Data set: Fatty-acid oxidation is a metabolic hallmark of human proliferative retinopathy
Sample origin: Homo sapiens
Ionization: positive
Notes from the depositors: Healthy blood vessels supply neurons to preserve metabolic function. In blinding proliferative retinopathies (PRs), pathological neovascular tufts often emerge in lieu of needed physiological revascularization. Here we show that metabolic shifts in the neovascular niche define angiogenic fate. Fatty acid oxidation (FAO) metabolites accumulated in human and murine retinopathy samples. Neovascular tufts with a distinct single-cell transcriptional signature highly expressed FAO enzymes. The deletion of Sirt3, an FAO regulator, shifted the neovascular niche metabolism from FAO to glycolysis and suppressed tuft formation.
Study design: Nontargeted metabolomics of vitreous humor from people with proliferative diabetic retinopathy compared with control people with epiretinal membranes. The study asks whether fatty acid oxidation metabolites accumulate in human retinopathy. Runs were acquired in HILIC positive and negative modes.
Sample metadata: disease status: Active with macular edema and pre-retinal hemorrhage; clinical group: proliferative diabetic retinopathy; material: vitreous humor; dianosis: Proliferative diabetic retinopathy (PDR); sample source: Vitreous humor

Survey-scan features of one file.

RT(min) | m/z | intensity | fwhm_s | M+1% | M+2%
6.90 | 182.081 | 4.1e6 | 4 | 9 | -
6.90 | 226.045 | 1.8e6 | 4 | 9 | -
6.90 | 165.055 | 1.6e6 | 4 | 8 | -
6.91 | 101.071 | 2.0e6 | 4 | - | -
6.92 | 74.096 | 1.1e7 | 5 | 0 | -
6.94 | 74.096 | 1.0e7 | 2 | - | -
6.98 | 101.071 | 2.1e6 | 8 | - | -
6.98 | 144.982 | 2.4e6 | 5 | 4 | 47
6.98 | 182.985 | 1.5e6 | 3 | - | -
7.03 | 74.096 | 1.1e7 | 4 | - | -
7.04 | 132.102 | 2.3e6 | 2 | - | -
7.05 | 74.096 | 1.0e7 | 3 | - | -
7.06 | 132.102 | 1.1e7 | 2 | 7 | -
7.06 | 86.096 | 5.0e6 | 4 | 5 | -
7.08 | 176.066 | 3.5e6 | 4 | 5 | -
7.11 | 74.096 | 1.0e7 | 2 | - | -
7.11 | 132.102 | 8.8e6 | 3 | 0 | -
7.12 | 150.058 | 1.6e6 | 2 | - | -
7.15 | 150.058 | 2.5e6 | 3 | 5 | 4
7.17 | 192.159 | 3.3e6 | 4 | 9 | -
7.21 | 74.096 | 1.8e7 | 6 | - | -
7.21 | 176.066 | 1.9e6 | 5 | 5 | -
7.22 | 132.102 | 4.8e6 | 5 | 7 | -
7.23 | 86.096 | 2.7e6 | 4 | 5 | -
7.27 | 74.096 | 1.9e7 | 6 | 0 | -
7.27 | 165.113 | 1.6e6 | 6 | 8 | -
7.28 | 226.951 | 6.0e6 | 2 | 9 | -
7.28 | 158.964 | 2.1e6 | 2 | - | -
7.30 | 90.977 | 5.7e6 | 2 | - | -
7.32 | 226.951 | 2.0e8 | 2 | - | -
7.32 | 294.939 | 7.9e6 | 2 | - | -
7.34 | 90.977 | 8.1e7 | 2 | 1 | -
7.35 | 158.964 | 1.1e8 | 3 | - | -
7.35 | 90.977 | 8.1e7 | 2 | 1 | -
7.35 | 498.901 | 2.7e7 | 5 | 8 | 3
7.35 | 566.888 | 1.9e7 | 5 | 9 | 3
7.35 | 294.939 | 1.3e7 | 3 | 5 | 2
7.35 | 770.850 | 9.1e6 | 5 | 13 | 4
7.36 | 226.951 | 3.2e8 | 3 | 3 | 1
7.36 | 430.914 | 5.7e7 | 5 | 7 | 2
7.36 | 362.926 | 5.1e7 | 6 | 5 | 2
7.36 | 634.876 | 1.4e7 | 5 | 11 | 4
7.36 | 702.863 | 1.2e7 | 5 | 11 | 4
7.37 | 90.977 | 8.5e7 | 3 | - | -
7.37 | 236.071 | 1.2e6 | 6 | 14 | -
7.38 | 159.967 | 2.1e6 | 6 | - | -
7.41 | 158.964 | 4.4e7 | 3 | - | -
7.43 | 74.096 | 6.1e6 | 4 | 4 | -
7.45 | 90.977 | 9.0e6 | 2 | - | -
7.46 | 118.086 | 1.4e6 | 2 | - | -
7.46 | 88.076 | 1.4e6 | 3 | 4 | -
7.46 | 72.081 | 1.3e6 | 2 | - | -
7.48 | 74.096 | 6.1e6 | 4 | - | -
7.48 | 162.050 | 6.1e6 | 2 | 9 | 1
7.48 | 72.081 | 4.3e6 | 2 | - | -
7.49 | 80.131 | 2.1e6 | 2 | - | -
7.50 | 298.025 | 5.0e6 | 5 | 7 | 1
7.51 | 162.050 | 9.8e6 | 2 | 5 | -
7.51 | 118.086 | 9.4e6 | 2 | 6 | -
7.51 | 72.081 | 9.3e6 | 2 | 4 | -
7.51 | 369.098 | 1.5e6 | 4 | 12 | -
7.52 | 377.149 | 1.8e6 | 4 | 11 | 2
7.53 | 118.086 | 9.5e6 | 4 | 6 | -
7.53 | 126.136 | 8.8e6 | 3 | 6 | 1
7.53 | 80.131 | 6.3e6 | 4 | 4 | -
7.53 | 170.100 | 5.5e6 | 5 | - | -
7.53 | 306.075 | 2.7e6 | 5 | 7 | 2
7.54 | 72.081 | 9.0e6 | 4 | - | -
7.56 | 198.185 | 2.8e6 | 9 | - | -
7.56 | 158.027 | 2.3e6 | 21 | - | -
7.56 | 102.128 | 1.3e6 | 9 | 6 | -
7.57 | 74.096 | 6.4e6 | 9 | - | -
7.58 | 165.113 | 2.1e6 | 16 | 8 | -
7.59 | 171.149 | 1.7e6 | 13 | - | -
7.60 | 198.185 | 2.9e6 | 30 | - | -
7.60 | 90.977 | 1.5e6 | 3 | - | -
7.64 | 74.096 | 5.2e6 | 3 | - | -
7.64 | 122.924 | 1.3e6 | 2 | - | -
7.66 | 74.096 | 4.8e6 | 2 | - | -
7.66 | 124.922 | 3.2e6 | 2 | - | -
7.68 | 124.922 | 7.5e6 | 5 | 1 | 3
7.68 | 120.065 | 1.3e6 | 3 | 6 | -
7.69 | 206.886 | 2.5e7 | 4 | 2 | 22
7.69 | 290.847 | 1.9e7 | 4 | 3 | 29
7.69 | 274.873 | 5.9e6 | 5 | 3 | 20
7.69 | 458.770 | 2.5e6 | 3 | 6 | 42
7.69 | 190.912 | 2.0e6 | 6 | 2 | 13
7.69 | 181.961 | 1.3e6 | 2 | 6 | -
7.70 | 542.731 | 2.4e6 | 3 | 6 | 51
7.71 | 195.977 | 3.7e6 | 5 | 4 | 13
7.72 | 122.924 | 4.9e7 | 4 | - | -
7.72 | 181.961 | 2.5e6 | 2 | 3 | 14
7.72 | 120.065 | 1.4e6 | 4 | 5 | -
7.76 | 74.096 | 4.5e6 | 3 | - | -
7.79 | 158.027 | 2.3e6 | 14 | - | -
7.80 | 74.096 | 4.7e6 | 3 | - | -
7.83 | 165.967 | 2.3e6 | 2 | - | -
7.84 | 90.055 | 1.6e6 | 2 | 5 | -
7.87 | 90.055 | 2.5e6 | 4 | 3 | -
7.87 | 149.993 | 1.5e6 | 4 | 3 | 6
7.87 | 120.102 | 1.4e6 | 2 | - | -
7.90 | 74.096 | 4.9e6 | 3 | - | -
7.90 | 120.102 | 2.9e6 | 3 | 5 | -
7.91 | 171.149 | 1.7e6 | 23 | - | -
7.93 | 74.096 | 5.5e6 | 7 | - | -
7.93 | 246.170 | 1.8e6 | 5 | 12 | -
7.94 | 214.089 | 1.2e7 | 40 | - | -
8.01 | 74.096 | 4.2e6 | 4 | - | -
8.02 | 130.050 | 1.6e6 | 2 | - | -
8.03 | 147.076 | 3.4e6 | 2 | - | -
8.03 | 207.014 | 2.3e6 | 2 | - | -
8.04 | 191.040 | 2.1e6 | 2 | - | -
8.04 | 169.058 | 1.5e6 | 2 | - | -
8.05 | 130.050 | 1.4e7 | 2 | - | -
8.05 | 222.988 | 2.4e6 | 5 | 5 | 13
8.06 | 158.027 | 2.5e6 | 6 | - | -
8.06 | 151.048 | 1.7e6 | 2 | - | -
8.06 | 84.044 | 1.6e6 | 2 | - | -
8.06 | 152.032 | 1.4e6 | 2 | - | -
8.08 | 147.076 | 3.6e7 | 5 | 6 | 1
8.08 | 185.032 | 1.1e7 | 2 | 5 | 7
8.08 | 134.117 | 3.1e6 | 3 | 5 | -
8.08 | 543.116 | 3.0e6 | 6 | 15 | 6
8.08 | 375.065 | 1.9e6 | 6 | 12 | 7
8.08 | 130.050 | 3.9e7 | 4 | 5 | 1
8.08 | 169.058 | 2.1e7 | 4 | 5 | 1
8.08 | 191.040 | 6.2e6 | 6 | 5 | -
8.08 | 151.048 | 5.2e6 | 3 | 5 | -
8.08 | 152.032 | 4.1e6 | 3 | 6 | -
8.08 | 207.014 | 4.0e6 | 6 | 5 | 6
8.08 | 359.091 | 3.2e6 | 5 | 9 | -
8.08 | 198.185 | 3.0e6 | 18 | - | -
8.09 | 84.044 | 2.2e6 | 3 | 5 | -
8.11 | 527.142 | 5.2e6 | 5 | 16 | 2
8.11 | 158.027 | 2.4e6 | 3 | - | -
8.11 | 695.193 | 1.5e6 | 5 | - | -
8.13 | 74.096 | 4.1e6 | 3 | - | -
8.13 | 171.149 | 1.6e6 | 2 | - | -
8.15 | 116.071 | 9.2e6 | 2 | - | -
8.16 | 70.065 | 2.0e6 | 2 | - | -
8.16 | 232.154 | 1.9e6 | 4 | 10 | -
8.17 | 76.076 | 2.4e6 | 2 | - | -
8.17 | 160.034 | 1.3e6 | 2 | - | -
8.18 | 116.071 | 3.7e7 | 4 | - | -
8.18 | 70.065 | 4.7e6 | 3 | 4 | -
8.18 | 74.096 | 3.8e6 | 2 | - | -
8.19 | 160.034 | 2.0e6 | 2 | 6 | -
8.21 | 70.065 | 3.8e6 | 2 | 4 | -
8.21 | 117.074 | 2.1e6 | 4 | 2 | -
8.21 | 76.076 | 1.0e7 | 3 | 4 | -
8.22 | 76.076 | 1.2e7 | 4 | 3 | -
8.22 | 70.065 | 4.7e6 | 4 | - | -
8.22 | 74.096 | 3.8e6 | 3 | - | -
8.23 | 76.076 | 1.0e7 | 2 | 4 | -
8.26 | 124.087 | 1.5e6 | 2 | - | -
8.27 | 158.027 | 2.6e6 | 9 | - | -
8.28 | 74.096 | 4.0e6 | 4 | - | -
8.30 | 124.087 | 4.0e6 | 3 | - | -
8.31 | 74.096 | 3.9e6 | 3 | - | -
8.34 | 74.096 | 4.0e6 | 8 | - | -
8.35 | 154.059 | 3.3e6 | 2 | - | -
8.35 | 104.107 | 1.7e6 | 2 | - | -
8.36 | 248.170 | 2.8e6 | 12 | 5 | -
8.37 | 136.048 | 7.4e6 | 4 | 4 | -
8.38 | 132.077 | 8.4e7 | 4 | 0 | -
8.38 | 154.059 | 1.0e7 | 4 | 5 | -
8.38 | 170.032 | 8.6e6 | 5 | 5 | 6
8.38 | 285.128 | 1.9e6 | 3 | 8 | -
8.38 | 90.055 | 1.2e6 | 2 | 3 | -
8.39 | 247.166 | 2.2e7 | 12 | - | -
8.40 | 154.059 | 1.0e7 | 3 | 5 | -
8.40 | 158.027 | 2.8e6 | 15 | - | -
8.41 | 104.107 | 4.9e7 | 2 | 0 | -
8.41 | 124.087 | 7.2e6 | 8 | - | -
8.41 | 133.080 | 3.6e6 | 5 | - | -
8.41 | 184.985 | 1.7e6 | 7 | - | -
8.42 | 105.110 | 3.3e6 | 4 | 2 | -
8.43 | 218.138 | 2.0e6 | 2 | - | -
8.43 | 171.149 | 1.7e6 | 54 | - | -
8.45 | 104.107 | 5.2e7 | 3 | - | -
8.45 | 74.096 | 3.9e6 | 3 | - | -
8.45 | 198.185 | 3.0e6 | 18 | - | -
8.47 | 218.139 | 6.1e6 | 4 | 11 | 1
8.49 | 124.087 | 6.0e6 | 5 | - | -
8.50 | 160.133 | 6.8e6 | 2 | - | -
8.50 | 143.959 | 1.3e6 | 3 | - | -
8.53 | 140.996 | 1.6e6 | 6 | - | -
8.54 | 74.096 | 3.8e6 | 2 | - | -
8.55 | 139.988 | 2.8e6 | 4 | - | -
8.56 | 184.985 | 5.7e6 | 10 | 5 | 39
8.56 | 140.996 | 1.9e6 | 5 | 4 | 36
8.57 | 158.027 | 2.4e6 | 2 | - | -
8.57 | 143.959 | 2.1e6 | 7 | 3 | 37
8.58 | 139.988 | 2.9e6 | 6 | 4 | 37
8.60 | 151.035 | 2.0e6 | 2 | - | -
8.61 | 110.009 | 1.7e6 | 2 | - | -
8.62 | 74.096 | 3.9e6 | 3 | - | -
8.62 | 153.033 | 2.0e6 | 2 | - | -
8.63 | 128.019 | 1.1e7 | 2 | 18 | -
8.64 | 151.035 | 6.2e7 | 2 | 0 | -
8.64 | 74.096 | 4.1e6 | 4 | - | -
8.64 | 266.016 | 1.6e6 | 2 | - | -
8.65 | 110.009 | 3.1e7 | 2 | 13 | 14
8.65 | 94.045 | 6.3e6 | 3 | 2 | -
8.65 | 82.537 | 4.3e6 | 4 | 1 | -
8.65 | 158.027 | 2.6e6 | 5 | - | -
8.66 | 82.014 | 1.9e6 | 3 | 3 | 15
8.67 | 128.019 | 1.6e7 | 5 | 12 | 15
8.67 | 265.016 | 9.5e6 | 5 | - | -
8.67 | 241.999 | 6.1e6 | 5 | 3 | 26
8.67 | 123.040 | 4.5e6 | 4 | 13 | 16
8.67 | 223.989 | 3.3e6 | 5 | 4 | 25
8.67 | 169.046 | 2.8e6 | 7 | 5 | 12
8.67 | 267.013 | 2.6e6 | 5 | 5 | 6
8.67 | 243.000 | 1.3e6 | 5 | 10 | 13
8.68 | 151.035 | 8.5e7 | 5 | 0 | 15
8.68 | 110.009 | 3.1e7 | 3 | 3 | 15
8.68 | 152.036 | 1.1e7 | 7 | 1 | 7
8.68 | 94.045 | 7.0e6 | 4 | 1 | -
8.68 | 152.038 | 4.2e6 | 7 | 2 | 17
8.68 | 192.062 | 2.8e6 | 7 | 7 | 14
8.69 | 82.537 | 4.2e6 | 4 | - | -
8.69 | 129.066 | 2.3e6 | 4 | 7 | -
8.69 | 163.123 | 1.5e6 | 5 | 12 | -
8.72 | 151.035 | 5.6e7 | 3 | - | -
8.76 | 110.009 | 9.4e6 | 3 | - | -
8.76 | 125.986 | 1.5e6 | 2 | - | -
8.77 | 198.185 | 3.0e6 | 20 | - | -
8.79 | 158.027 | 2.9e6 | 15 | - | -
8.80 | 143.997 | 1.5e6 | 3 | - | -
8.82 | 204.123 | 8.3e7 | 5 | 0 | 1
8.82 | 205.126 | 8.3e6 | 4 | 4 | 1
8.82 | 74.096 | 3.9e6 | 6 | - | -
8.82 | 84.960 | 3.4e6 | 3 | 2 | -
8.83 | 167.013 | 1.2e7 | 6 | - | -
8.84 | 84.960 | 4.4e6 | 3 | 1 | -
8.85 | 125.986 | 2.0e7 | 3 | - | -
8.86 | 143.997 | 2.1e6 | 6 | - | -
8.88 | 84.960 | 4.6e6 | 8 | - | -
8.88 | 74.096 | 3.8e6 | 3 | - | -
8.89 | 125.986 | 2.1e7 | 6 | 3 | 1
8.90 | 167.013 | 1.2e7 | 10 | 5 | -
8.90 | 146.118 | 2.4e6 | 3 | 8 | -
8.91 | 162.112 | 3.6e6 | 2 | - | -
8.93 | 144.982 | 1.3e6 | 19 | - | -
8.95 | 146.117 | 2.3e6 | 3 | - | -
8.96 | 162.112 | 1.4e8 | 3 | - | -
8.97 | 74.096 | 4.0e6 | 8 | - | -
8.98 | 246.171 | 2.3e6 | 8 | 12 | -
8.99 | 118.086 | 6.7e6 | 2 | - | -
9.00 | 162.112 | 1.4e8 | 5 | 8 | 1
9.02 | 84.960 | 2.8e6 | 6 | - | -
9.03 | 118.086 | 6.3e7 | 2 | - | -
9.03 | 140.068 | 1.6e6 | 2 | - | -
9.04 | 118.086 | 1.2e8 | 3 | 7 | -
9.04 | 74.096 | 3.7e6 | 3 | - | -
9.05 | 156.042 | 3.0e6 | 5 | 5 | 6
9.06 | 118.086 | 1.5e8 | 3 | 6 | -
9.06 | 140.068 | 3.6e6 | 4 | 5 | -
9.06 | 257.147 | 2.6e6 | 3 | 9 | -
9.07 | 171.149 | 1.7e6 | 128 | - | -
9.10 | 118.086 | 7.5e7 | 2 | - | -
9.10 | 74.096 | 3.8e6 | 3 | - | -
9.11 | 162.112 | 2.3e7 | 4 | - | -
9.11 | 125.986 | 8.2e6 | 5 | - | -
9.14 | 74.096 | 3.7e6 | 5 | - | -
9.17 | 144.982 | 1.4e6 | 79 | - | -
9.19 | 125.986 | 5.9e6 | 9 | - | -
9.20 | 74.096 | 3.6e6 | 5 | - | -
9.24 | 198.185 | 3.0e6 | 14 | - | -
9.24 | 74.096 | 3.8e6 | 5 | - | -
9.26 | 175.119 | 4.8e7 | 5 | 0 | -
9.26 | 176.122 | 3.1e6 | 5 | 2 | -
9.26 | 197.101 | 1.4e6 | 6 | 6 | -
9.33 | 132.102 | 1.3e6 | 5 | 6 | -
9.34 | 158.027 | 2.7e6 | 3 | - | -
9.35 | 125.986 | 3.8e6 | 10 | - | -
9.36 | 144.102 | 2.7e6 | 3 | 7 | -
9.38 | 74.096 | 3.6e6 | 10 | - | -
9.39 | 158.027 | 2.9e6 | 6 | - | -
9.44 | 130.086 | 2.0e6 | 2 | - | -
9.44 | 147.113 | 5.2e6 | 2 | - | -
9.45 | 156.077 | 3.4e6 | 3 | - | -
9.48 | 147.113 | 1.4e7 | 5 | 0 | -
9.48 | 130.086 | 9.5e6 | 5 | 7 | -
9.48 | 169.095 | 1.4e6 | 4 | 5 | 3
9.50 | 156.077 | 4.7e6 | 4 | 6 | -
9.53 | 74.096 | 3.4e6 | 3 | - | -
9.57 | 125.986 | 2.7e6 | 4 | - | -
9.62 | 74.096 | 3.5e6 | 8 | - | -
9.62 | 125.986 | 2.5e6 | 9 | - | -
9.67 | 158.027 | 2.6e6 | 4 | - | -
9.70 | 74.096 | 3.5e6 | 6 | - | -
9.70 | 229.155 | 2.4e6 | 5 | 10 | 1
9.73 | 182.985 | 2.0e6 | 2 | 4 | -
9.73 | 141.959 | 1.6e6 | 2 | - | -
9.75 | 158.027 | 2.8e6 | 4 | - | -
9.77 | 74.096 | 3.4e6 | 3 | - | -
9.77 | 161.128 | 2.6e6 | 2 | - | -
9.78 | 74.096 | 3.4e6 | 4 | - | -
9.79 | 203.150 | 3.9e6 | 6 | 9 | -
9.79 | 125.986 | 2.3e6 | 13 | - | -
9.80 | 161.128 | 5.3e6 | 4 | 8 | -
9.82 | 74.096 | 3.5e6 | 6 | - | -
9.83 | 158.027 | 2.7e6 | 2 | - | -
9.88 | 198.185 | 3.0e6 | 51 | - | -
9.88 | 158.027 | 2.8e6 | 3 | - | -
9.91 | 158.027 | 2.9e6 | 9 | - | -
9.92 | 74.096 | 3.4e6 | 3 | - | -
9.95 | 74.096 | 3.3e6 | 4 | - | -
9.99 | 74.096 | 3.1e6 | 4 | - | -
10.03 | 170.092 | 1.6e6 | 8 | 7 | -
10.04 | 74.096 | 3.4e6 | 4 | - | -
10.06 | 125.986 | 2.0e6 | 5 | - | -
10.08 | 74.096 | 3.4e6 | 4 | - | -
10.09 | 158.027 | 2.7e6 | 7 | - | -
10.19 | 74.096 | 3.4e6 | 7 | - | -
10.21 | 158.027 | 3.0e6 | 7 | - | -
10.28 | 74.096 | 3.3e6 | 2 | - | -
10.32 | 74.096 | 3.5e6 | 4 | - | -
10.33 | 158.027 | 3.0e6 | 7 | - | -
10.33 | 125.986 | 1.8e6 | 13 | - | -
10.34 | 198.185 | 2.9e6 | 36 | - | -
10.38 | 74.096 | 3.3e6 | 5 | - | -
10.40 | 175.144 | 1.5e6 | 6 | 7 | -
10.40 | 158.027 | 3.0e6 | 8 | - | -
10.50 | 258.110 | 2.3e6 | 6 | 9 | 1
10.54 | 74.096 | 3.4e6 | 7 | - | -
10.54 | 125.986 | 1.7e6 | 9 | - | -
10.56 | 74.096 | 3.4e6 | 4 | - | -
10.56 | 158.027 | 3.2e6 | 7 | - | -
10.68 | 74.096 | 3.2e6 | 3 | - | -
10.72 | 74.096 | 3.3e6 | 5 | - | -
10.73 | 125.986 | 1.7e6 | 12 | - | -
10.76 | 74.096 | 3.1e6 | 2 | - | -
10.88 | 158.027 | 2.9e6 | 8 | - | -
10.88 | 198.185 | 2.8e6 | 13 | - | -
10.90 | 125.986 | 1.6e6 | 13 | - | -
10.91 | 74.096 | 3.3e6 | 7 | - | -
10.92 | 158.027 | 2.8e6 | 7 | - | -
10.98 | 74.096 | 3.4e6 | 3 | - | -
11.00 | 74.096 | 3.1e6 | 3 | - | -
11.04 | 198.185 | 2.8e6 | 18 | - | -
11.07 | 158.027 | 3.1e6 | 5 | - | -
11.12 | 125.986 | 1.6e6 | 9 | - | -
11.13 | 74.096 | 3.2e6 | 2 | - | -
11.15 | 158.027 | 2.9e6 | 4 | - | -
11.21 | 158.027 | 3.0e6 | 3 | - | -
11.25 | 125.986 | 1.5e6 | 6 | - | -
11.33 | 158.027 | 3.0e6 | 8 | - | -
11.34 | 74.096 | 3.2e6 | 3 | - | -
11.34 | 125.986 | 1.5e6 | 2 | - | -
11.36 | 74.096 | 3.3e6 | 5 | - | -
11.37 | 158.027 | 3.1e6 | 5 | - | -
11.37 | 198.185 | 2.8e6 | 16 | - | -
11.40 | 189.160 | 3.6e6 | 7 | 10 | -
11.43 | 74.096 | 3.2e6 | 3 | - | -
11.48 | 158.027 | 3.1e6 | 7 | - | -
11.54 | 74.096 | 3.4e6 | 9 | - | -
11.54 | 125.986 | 1.5e6 | 7 | - | -
11.56 | 198.185 | 2.8e6 | 22 | - | -
11.58 | 74.096 | 3.3e6 | 7 | - | -
11.58 | 125.986 | 1.5e6 | 5 | - | -
11.59 | 158.027 | 3.3e6 | 5 | - | -
11.64 | 125.986 | 1.5e6 | 4 | - | -
11.67 | 74.096 | 3.1e6 | 3 | - | -
11.71 | 158.027 | 3.1e6 | 9 | - | -
11.75 | 74.096 | 3.3e6 | 6 | - | -
11.84 | 125.986 | 1.5e6 | 2 | - | -
11.85 | 158.027 | 3.0e6 | 4 | - | -
11.86 | 74.096 | 3.3e6 | 5 | - | -
11.88 | 158.027 | 3.2e6 | 2 | - | -
11.91 | 158.027 | 3.0e6 | 3 | - | -
11.97 | 74.096 | 3.2e6 | 2 | - | -
11.98 | 74.096 | 3.2e6 | 3 | - | -
12.00 | 125.986 | 1.5e6 | 12 | - | -
12.04 | 74.096 | 3.3e6 | 5 | - | -
12.05 | 125.986 | 1.4e6 | 4 | - | -
12.07 | 74.096 | 3.1e6 | 2 | - | -
12.10 | 125.986 | 1.4e6 | 4 | - | -
12.16 | 74.096 | 3.2e6 | 6 | - | -
12.19 | 158.027 | 3.3e6 | 24 | - | -
12.20 | 74.096 | 3.1e6 | 2 | - | -
12.20 | 198.185 | 2.8e6 | 37 | - | -
12.25 | 74.096 | 3.0e6 | 2 | - | -
12.25 | 125.986 | 1.3e6 | 4 | - | -
12.31 | 125.986 | 1.4e6 | 19 | - | -
12.34 | 158.027 | 3.3e6 | 5 | - | -
12.34 | 74.096 | 3.3e6 | 6 | - | -
12.43 | 74.096 | 3.1e6 | 3 | - | -
12.48 | 74.096 | 3.2e6 | 4 | - | -
12.50 | 215.093 | 1.7e6 | 4 | - | -
12.53 | 74.096 | 3.2e6 | 6 | - | -
12.55 | 158.027 | 3.4e6 | 7 | - | -
12.59 | 74.096 | 3.0e6 | 3 | - | -
12.68 | 125.986 | 1.3e6 | 3 | - | -
12.75 | 125.986 | 1.3e6 | 6 | - | -
12.79 | 74.096 | 3.2e6 | 15 | - | -
12.81 | 158.027 | 3.6e6 | 8 | - | -
12.86 | 74.096 | 3.1e6 | 4 | - | -
